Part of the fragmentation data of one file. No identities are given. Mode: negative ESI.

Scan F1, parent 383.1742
strong (>30%): 173.024

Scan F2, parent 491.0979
strong (>30%): 173.024

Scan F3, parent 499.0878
strong (>30%): 173.024

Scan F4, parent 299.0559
strong (>30%): 285.040
medium (5-30%): 284.032

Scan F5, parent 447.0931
strong (>30%): 285.040
medium (5-30%): 284.032

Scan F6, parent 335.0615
strong (>30%): 153.019
medium (5-30%): 137.024
weak (<5%): 107.013

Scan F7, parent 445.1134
strong (>30%): 173.024 336.027

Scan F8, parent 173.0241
strong (>30%): 173.024

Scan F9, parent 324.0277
strong (>30%): 307.025 324.028

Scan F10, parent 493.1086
strong (>30%): 145.029 173.024
medium (5-30%): 195.045 351.052

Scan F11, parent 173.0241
strong (>30%): 145.029 173.024

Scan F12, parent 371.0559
strong (>30%): 145.029 173.024
medium (5-30%): 195.045 351.052
weak (<5%): 271.076

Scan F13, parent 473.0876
strong (>30%): 145.029 173.024
medium (5-30%): 195.045 351.051
weak (<5%): 271.076

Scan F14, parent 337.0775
strong (>30%): 153.019
medium (5-30%): 107.013 137.024 165.019
weak (<5%): 111.008 181.014

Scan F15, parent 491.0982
strong (>30%): 145.029 173.024
medium (5-30%): 195.045 351.051
weak (<5%): 271.076

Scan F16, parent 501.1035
strong (>30%): 145.029 173.024
medium (5-30%): 195.045 351.051
weak (<5%): 271.076

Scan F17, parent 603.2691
strong (>30%): 603.270

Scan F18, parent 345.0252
strong (>30%): 285.040

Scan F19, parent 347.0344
strong (>30%): 285.040
medium (5-30%): 173.024

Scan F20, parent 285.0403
strong (>30%): 285.040

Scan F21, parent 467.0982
strong (>30%): 285.040

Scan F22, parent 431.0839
strong (>30%): 195.045

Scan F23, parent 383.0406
strong (>30%): 223.040 224.047
medium (5-30%): 195.045 252.043

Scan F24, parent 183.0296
strong (>30%): 165.019

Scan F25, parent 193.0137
strong (>30%): 182.022

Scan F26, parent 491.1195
strong (>30%): 182.022

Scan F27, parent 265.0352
strong (>30%): 182.022

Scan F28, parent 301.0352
strong (>30%): 183.029

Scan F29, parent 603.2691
strong (>30%): 183.029

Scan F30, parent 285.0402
strong (>30%): 173.024
